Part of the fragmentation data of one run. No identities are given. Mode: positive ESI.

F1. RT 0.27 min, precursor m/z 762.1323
112.0858; 19% / 140.0699; 6% / 141.0516; 6% / 141.1134; 100% / 141.1587; 4% / 203.0517; 5% / 214.9926; 6% / 388.0220; 5% / 427.9268; 4% / 455.8328; 5% / 474.8340; 6% / 530.8456; 5% / 535.7811; 5% / 553.7906; 5% / 622.0410; 14% / 632.7206; 4% / 646.7933; 4% / 673.0181; 5%

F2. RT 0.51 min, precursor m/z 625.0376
287.9485; 1% / 289.9429; 2% / 331.9562; 2% / 351.9579; 2% / 352.9461; 1% / 393.9700; 4% / 413.9769; 2% / 415.9725; 2% / 455.9878; 3% / 475.9947; 4% / 477.9902; 6% / 478.9930; 1% / 540.0056; 16% / 541.0095; 4% / 558.0186; 5% / 559.0222; 1% / 622.0280; 100% / 623.0327; 35%

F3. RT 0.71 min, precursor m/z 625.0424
125.9904; 1% / 287.9476; 2% / 289.9427; 2% / 331.9535; 2% / 351.9595; 2% / 393.9720; 4% / 413.9789; 2% / 415.9719; 2% / 455.9886; 3% / 475.9933; 3% / 477.9909; 6% / 478.9886; 1% / 540.0060; 16% / 541.0067; 4% / 558.0164; 6% / 559.0181; 1% / 622.0292; 100% / 623.0316; 35%

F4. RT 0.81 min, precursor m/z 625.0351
245.9365; 1% / 290.9273; 1% / 331.9526; 2% / 351.9609; 1% / 393.9744; 4% / 413.9748; 2% / 415.9721; 3% / 455.9873; 3% / 456.9881; 1% / 475.9932; 4% / 477.9918; 6% / 478.9841; 2% / 540.0071; 13% / 541.0116; 3% / 558.0168; 5% / 559.0154; 2% / 622.0291; 100% / 623.0320; 32%

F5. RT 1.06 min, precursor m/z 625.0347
269.9355; 1% / 289.9397; 2% / 291.9385; 1% / 331.9535; 2% / 351.9610; 2% / 393.9703; 3% / 413.9767; 3% / 415.9760; 2% / 455.9879; 3% / 475.9924; 3% / 477.9915; 6% / 478.9885; 1% / 540.0065; 14% / 541.0109; 4% / 558.0185; 5% / 559.0245; 2% / 622.0287; 100% / 623.0314; 34%

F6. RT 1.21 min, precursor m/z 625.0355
269.9352; 1% / 289.9443; 1% / 331.9551; 3% / 351.9590; 2% / 393.9685; 4% / 413.9767; 2% / 415.9691; 2% / 455.9844; 3% / 475.9942; 3% / 477.0013; 1% / 477.9898; 6% / 478.9911; 1% / 540.0067; 15% / 541.0116; 4% / 558.0162; 5% / 559.0178; 1% / 622.0296; 100% / 623.0316; 37%

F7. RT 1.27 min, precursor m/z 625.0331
289.9447; 2% / 331.9548; 2% / 351.9608; 2% / 393.9709; 3% / 413.9773; 2% / 415.9700; 3% / 455.9871; 3% / 475.9933; 4% / 477.9889; 5% / 540.0057; 14% / 541.0087; 3% / 558.0161; 4% / 622.0281; 100% / 623.0328; 32%

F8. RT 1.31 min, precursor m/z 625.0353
289.9438; 1% / 290.9268; 1% / 329.9592; 1% / 331.9555; 3% / 351.9593; 1% / 393.9702; 4% / 413.9793; 3% / 415.9753; 2% / 455.9870; 4% / 457.9856; 1% / 475.9944; 4% / 477.9913; 8% / 478.9901; 1% / 540.0063; 15% / 541.0088; 3% / 558.0154; 5% / 622.0291; 100% / 623.0316; 36%

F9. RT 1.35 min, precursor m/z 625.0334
274.9344; 1% / 289.9460; 2% / 331.9522; 2% / 351.9594; 1% / 393.9698; 4% / 413.9756; 3% / 415.9757; 2% / 455.9914; 3% / 457.9806; 1% / 475.9926; 4% / 477.9897; 6% / 478.9888; 1% / 540.0060; 13% / 541.0086; 3% / 558.0154; 5% / 559.0187; 2% / 622.0292; 100% / 623.0313; 34%

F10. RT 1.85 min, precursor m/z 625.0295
125.9913; 1% / 269.9361; 1% / 289.9422; 1% / 331.9536; 2% / 351.9596; 2% / 393.9707; 4% / 413.9774; 3% / 415.9735; 2% / 455.9874; 3% / 457.9837; 1% / 475.9930; 4% / 477.9897; 6% / 478.9904; 1% / 540.0070; 14% / 541.0101; 4% / 558.0167; 4% / 622.0289; 100% / 623.0318; 34%

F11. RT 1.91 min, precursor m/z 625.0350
269.9358; 1% / 289.9413; 1% / 329.9568; 1% / 331.9556; 2% / 351.9611; 1% / 393.9716; 4% / 413.9779; 2% / 415.9727; 2% / 455.9886; 4% / 475.9943; 4% / 477.9914; 8% / 478.9859; 1% / 540.0054; 14% / 541.0085; 4% / 558.0161; 5% / 559.0192; 1% / 622.0290; 100% / 623.0323; 35%

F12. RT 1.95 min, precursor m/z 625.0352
287.9475; 1% / 289.9455; 2% / 331.9536; 3% / 333.9500; 1% / 351.9615; 1% / 393.9720; 4% / 413.9792; 2% / 415.9718; 2% / 455.9889; 2% / 475.9932; 4% / 477.9877; 5% / 478.9893; 1% / 540.0069; 13% / 541.0107; 3% / 558.0180; 6% / 622.0290; 100% / 623.0319; 36%

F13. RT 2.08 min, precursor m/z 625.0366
245.9379; 1% / 289.9442; 1% / 331.9543; 2% / 393.9702; 4% / 413.9758; 2% / 415.9712; 3% / 455.9874; 4% / 457.9824; 1% / 475.9930; 4% / 476.9920; 1% / 477.9888; 6% / 478.9880; 1% / 540.0075; 15% / 541.0083; 4% / 558.0193; 5% / 559.0258; 1% / 622.0287; 100% / 623.0320; 32%

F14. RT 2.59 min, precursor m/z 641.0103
175.0343; 36% / 233.0787; 31% / 320.0428; 34% / 322.0000; 33% / 333.2307; 33% / 338.0033; 32% / 368.9118; 31% / 396.9145; 41% / 402.8615; 35% / 448.9931; 34% / 475.8952; 33% / 482.3960; 32% / 490.8913; 31% / 498.9554; 38% / 526.9813; 45% / 602.0198; 100% / 603.0453; 35% / 605.0462; 33%

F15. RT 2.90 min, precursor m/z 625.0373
329.9606; 1% / 331.9536; 2% / 351.9608; 1% / 352.9489; 1% / 393.9695; 4% / 413.9761; 3% / 415.9701; 2% / 455.9855; 3% / 457.9857; 1% / 475.9923; 3% / 477.9913; 7% / 478.9930; 1% / 540.0063; 15% / 541.0065; 3% / 558.0162; 5% / 622.0294; 100% / 623.0314; 35%

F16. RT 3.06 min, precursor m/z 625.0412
289.9413; 2% / 331.9525; 2% / 353.9582; 1% / 373.9619; 1% / 393.9719; 4% / 413.9760; 2% / 415.9728; 3% / 455.9879; 4% / 475.9921; 4% / 476.9933; 1% / 477.9896; 5% / 478.9902; 1% / 540.0053; 15% / 541.0089; 3% / 558.0154; 6% / 559.0223; 1% / 622.0293; 100% / 623.0316; 33%

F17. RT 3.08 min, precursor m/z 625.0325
269.9373; 1% / 331.9507; 2% / 351.9590; 2% / 393.9702; 4% / 395.9655; 1% / 413.9749; 2% / 415.9752; 2% / 455.9861; 3% / 457.9827; 1% / 475.9937; 5% / 477.9893; 6% / 540.0065; 14% / 541.0074; 4% / 558.0180; 5% / 559.0209; 1% / 622.0291; 100% / 623.0318; 29%

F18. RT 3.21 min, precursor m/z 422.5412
131.0045; 70% / 140.0583; 54% / 156.8848; 54% / 167.0199; 100% / 175.0325; 60% / 217.9364; 60% / 223.0526; 60% / 246.9018; 55% / 249.0531; 66% / 250.9543; 55% / 270.9170; 71% / 276.9889; 92% / 292.9849; 63% / 303.9584; 58% / 308.1449; 58% / 321.9688; 72% / 390.9313; 54% / 418.8636; 80%

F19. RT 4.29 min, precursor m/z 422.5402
128.9864; 32% / 131.0276; 45% / 149.0118; 100% / 163.0227; 37% / 167.0220; 34% / 185.0247; 35% / 210.9207; 68% / 221.8640; 31% / 240.9469; 38% / 264.0658; 44% / 266.0244; 33% / 274.9771; 35% / 285.9480; 35% / 294.9967; 52% / 328.0148; 34% / 328.0647; 37% / 331.1972; 33% / 377.9546; 32%

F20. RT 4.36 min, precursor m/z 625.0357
269.9343; 1% / 287.9471; 1% / 289.9442; 1% / 331.9528; 1% / 351.9608; 2% / 393.9707; 4% / 413.9773; 2% / 415.9727; 2% / 455.9866; 3% / 475.9934; 5% / 477.9901; 5% / 540.0051; 13% / 541.0109; 4% / 558.0159; 5% / 559.0174; 1% / 622.0287; 100% / 623.0322; 34%

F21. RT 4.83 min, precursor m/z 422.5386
98.9654; 50% / 131.0020; 100% / 149.0170; 93% / 155.0372; 68% / 167.0213; 93% / 172.9690; 48% / 183.0799; 46% / 185.0089; 49% / 188.9136; 48% / 229.9450; 51% / 272.9454; 50% / 283.0225; 58% / 290.0136; 46% / 325.0999; 49% / 331.9478; 64% / 366.9304; 58% / 388.0329; 47% / 413.9750; 73%

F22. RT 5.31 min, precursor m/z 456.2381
105.0671; 2% / 140.0654; 1% / 141.0711; 2% / 142.0361; 1% / 158.0554; 2% / 163.0831; 2% / 173.0773; 1% / 177.8550; 1% / 182.0959; 13% / 183.1024; 100% / 184.1036; 14% / 204.8876; 2% / 233.0014; 1% / 242.9258; 1% / 245.9811; 1% / 269.0441; 2% / 273.8599; 2% / 310.0514; 1%

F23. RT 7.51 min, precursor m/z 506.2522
103.0520; 4% / 105.0700; 100% / 105.0940; 5% / 106.0721; 5% / 111.0715; 5% / 113.0618; 4% / 119.0478; 18% / 121.0628; 11% / 136.9321; 4% / 249.1137; 40% / 250.1160; 16% / 359.8087; 5% / 359.9698; 5% / 365.7812; 4% / 369.1633; 7% / 425.0573; 5% / 460.8318; 5% / 489.2213; 5%

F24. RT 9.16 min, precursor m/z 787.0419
184.0769; 6% / 190.9031; 5% / 233.1569; 5% / 255.1530; 6% / 285.8110; 4% / 314.2139; 6% / 447.2925; 14% / 505.3333; 14% / 506.3374; 4% / 563.3796; 8% / 621.4340; 5% / 622.4248; 5% / 622.6204; 4% / 623.4288; 5% / 679.4714; 9% / 680.4584; 5% / 737.5005; 9% / 787.0457; 100%

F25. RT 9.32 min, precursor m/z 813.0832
117.0900; 30% / 157.1214; 22% / 175.1317; 51% / 233.1730; 53% / 284.8117; 27% / 291.2146; 26% / 371.2366; 35% / 389.2460; 71% / 447.2972; 41% / 448.2935; 30% / 505.3350; 100% / 564.3897; 24% / 621.4144; 40% / 622.4321; 39% / 679.4543; 39% / 680.4667; 28% / 737.5180; 76% / 796.5443; 28%

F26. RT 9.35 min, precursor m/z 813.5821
175.1318; 100% / 184.0758; 49% / 190.9498; 29% / 197.1212; 27% / 233.1754; 43% / 234.1722; 30% / 244.1633; 27% / 284.8124; 57% / 390.3113; 25% / 445.2892; 26% / 505.3325; 44% / 563.3818; 66% / 621.4327; 44% / 622.4184; 48% / 679.4684; 98% / 737.5037; 50% / 738.4966; 32% / 795.5597; 27%

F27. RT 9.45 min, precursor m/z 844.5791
157.1229; 5% / 175.1334; 6% / 313.1982; 6% / 331.2016; 7% / 389.2528; 10% / 445.2729; 4% / 447.2955; 13% / 448.2834; 4% / 503.3213; 4% / 505.3392; 13% / 561.3593; 4% / 563.3781; 20% / 621.4206; 12% / 679.4560; 11% / 737.5142; 8% / 738.4993; 4% / 796.5464; 8% / 844.5819; 100%

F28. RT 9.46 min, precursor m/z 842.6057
117.0905; 34% / 157.1267; 40% / 175.1333; 57% / 233.1761; 51% / 313.2010; 46% / 389.2502; 94% / 390.2623; 43% / 447.2907; 62% / 448.2910; 46% / 505.3327; 100% / 506.3463; 31% / 563.3746; 50% / 564.3754; 32% / 621.4185; 85% / 622.4391; 45% / 679.4618; 79% / 737.5073; 58% / 795.5475; 50%

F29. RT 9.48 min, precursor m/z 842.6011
115.0738; 26% / 117.0910; 41% / 157.1149; 32% / 175.1337; 85% / 190.9006; 30% / 233.1710; 32% / 313.2115; 29% / 389.2477; 74% / 447.2893; 100% / 545.3721; 32% / 563.3820; 86% / 564.3854; 48% / 621.4129; 68% / 679.4606; 55% / 680.4631; 40% / 737.5061; 62% / 795.5503; 76% / 796.5464; 47%

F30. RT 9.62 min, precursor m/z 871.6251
117.0936; 25% / 157.1243; 24% / 233.1743; 23% / 244.1631; 22% / 291.2148; 38% / 389.2498; 63% / 390.2568; 22% / 447.2930; 71% / 505.3419; 27% / 563.3761; 50% / 564.3779; 26% / 619.3998; 22% / 621.4169; 100% / 679.4568; 68% / 680.4720; 23% / 737.4988; 53% / 738.5068; 26% / 795.5477; 55%

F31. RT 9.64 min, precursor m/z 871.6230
117.0919; 54% / 157.1133; 24% / 331.2144; 32% / 389.2502; 100% / 390.2512; 22% / 429.2814; 25% / 447.2930; 54% / 505.3349; 62% / 563.3791; 64% / 564.3792; 26% / 621.4160; 56% / 622.4228; 30% / 679.4558; 39% / 737.5035; 47% / 738.5137; 32% / 795.5374; 51% / 853.5897; 38% / 854.5900; 26%

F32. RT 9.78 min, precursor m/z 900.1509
117.0927; 57% / 157.1204; 38% / 186.1232; 35% / 233.1808; 31% / 389.2476; 58% / 407.2997; 34% / 447.2862; 63% / 448.2914; 32% / 505.3335; 88% / 561.3469; 29% / 563.3787; 84% / 621.4303; 35% / 622.4126; 31% / 679.4645; 100% / 680.4703; 43% / 737.4943; 54% / 795.5436; 52% / 853.5814; 64%

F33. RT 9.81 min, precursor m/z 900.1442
115.0773; 44% / 117.0948; 37% / 157.1185; 41% / 175.1325; 49% / 233.1764; 46% / 234.1768; 31% / 284.8156; 29% / 313.1966; 28% / 389.2526; 31% / 447.2939; 100% / 505.3272; 60% / 563.3800; 32% / 621.4125; 57% / 622.4288; 43% / 679.4584; 62% / 737.5010; 60% / 738.5068; 44% / 853.5810; 54%

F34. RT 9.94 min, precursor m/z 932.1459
117.0952; 12% / 161.0212; 8% / 175.1306; 10% / 186.1248; 8% / 233.1751; 10% / 313.1992; 13% / 401.7360; 8% / 429.2790; 9% / 447.2963; 9% / 505.3344; 16% / 563.3790; 18% / 564.3796; 10% / 621.4183; 10% / 679.4648; 33% / 737.5011; 11% / 795.5384; 8% / 853.5859; 23% / 932.1436; 100%

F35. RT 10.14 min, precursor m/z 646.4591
101.0984; 29% / 117.0915; 56% / 175.1362; 51% / 176.0681; 32% / 284.8146; 43% / 380.2401; 35% / 389.2550; 62% / 447.2981; 52% / 448.2951; 31% / 467.3196; 30% / 467.8110; 71% / 496.8221; 33% / 503.3185; 33% / 505.3314; 100% / 563.3726; 61% / 621.4269; 77% / 622.4114; 28% / 622.4391; 32%

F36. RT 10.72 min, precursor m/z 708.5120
175.0327; 6% / 216.9203; 6% / 439.2124; 13% / 440.2112; 7% / 495.2671; 89% / 496.2666; 27% / 551.3295; 99% / 552.3364; 26% / 553.3354; 5% / 607.3926; 100% / 608.3954; 36% / 609.3930; 12% / 663.4553; 90% / 664.4559; 24% / 665.4551; 5% / 706.1544; 19% / 706.4868; 44% / 706.8173; 20%

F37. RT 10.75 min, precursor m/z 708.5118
383.1436; 6% / 439.2091; 16% / 440.2088; 4% / 495.2674; 100% / 496.2711; 24% / 497.2814; 5% / 551.3308; 93% / 552.3330; 33% / 553.3333; 7% / 607.3907; 81% / 608.3979; 41% / 609.3984; 10% / 663.4523; 56% / 664.4573; 25% / 665.4627; 5% / 706.1321; 3% / 706.1788; 3% / 706.4846; 3%

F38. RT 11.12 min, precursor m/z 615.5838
133.9791; 5% / 134.0187; 5% / 147.9977; 5% / 175.0331; 13% / 176.0691; 11% / 198.0623; 6% / 218.0773; 7% / 348.1547; 5% / 380.0824; 5% / 384.7292; 5% / 432.2771; 5% / 446.1754; 6% / 491.3886; 6% / 515.7557; 5% / 559.5144; 12% / 615.5818; 100%

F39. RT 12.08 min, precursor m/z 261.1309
105.0703; 6% / 133.0646; 9% / 137.0697; 8% / 149.0605; 6% / 159.0564; 6% / 162.1024; 7% / 164.1305; 7% / 164.9306; 6% / 167.0734; 7% / 177.1173; 8% / 179.1041; 6% / 188.0838; 7% / 189.1158; 7% / 203.0615; 6% / 203.0975; 7% / 203.1628; 6% / 238.8839; 6% / 261.1313; 100%

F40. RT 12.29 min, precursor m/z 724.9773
562.0076; 2% / 582.0219; 9% / 602.0339; 6% / 637.9494; 3% / 663.9451; 5% / 681.9528; 13% / 683.9539; 25% / 684.9482; 2% / 685.9512; 7% / 701.9612; 100% / 702.9075; 2% / 702.9639; 18% / 703.9585; 39% / 704.9697; 6% / 711.9544; 19% / 712.9684; 3% / 713.9561; 6% / 724.9791; 3%

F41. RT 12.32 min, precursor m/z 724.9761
582.0176; 10% / 583.0167; 3% / 602.0273; 8% / 619.9366; 4% / 637.9427; 5% / 639.9443; 5% / 663.9503; 3% / 681.9526; 16% / 683.9529; 20% / 684.9507; 4% / 685.9417; 6% / 701.9609; 100% / 702.9720; 15% / 703.9596; 49% / 704.9641; 5% / 711.9640; 12% / 713.9550; 10% / 724.9788; 6%

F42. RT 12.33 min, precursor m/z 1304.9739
205.0893; 2% / 622.0145; 2% / 681.9534; 2% / 683.9474; 20% / 684.9523; 2% / 685.9507; 8% / 701.9598; 100% / 702.0616; 2% / 702.9641; 12% / 703.8809; 1% / 703.9570; 43% / 704.9758; 4% / 711.9531; 14% / 713.9600; 4% / 714.9525; 2% / 724.9763; 2% / 1232.1863; 2% / 1304.9740; 19%

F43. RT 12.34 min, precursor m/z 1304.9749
173.0233; 1% / 305.9008; 1% / 602.0165; 3% / 681.9442; 3% / 683.9512; 17% / 684.0268; 1% / 684.9523; 3% / 685.9433; 5% / 701.9606; 100% / 702.9645; 13% / 703.9577; 34% / 704.9563; 7% / 711.9543; 10% / 712.9703; 1% / 713.9576; 5% / 724.9775; 1% / 976.5374; 1% / 1304.9736; 16%

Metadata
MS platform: impact
Run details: method: C18 RP-UHPLC, Bruker Maxis Impact, positive ESI; run type: blank
Data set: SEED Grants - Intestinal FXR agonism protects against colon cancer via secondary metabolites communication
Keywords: SEED Grants, Mouse, GNPS, Metabolomics
MassIVE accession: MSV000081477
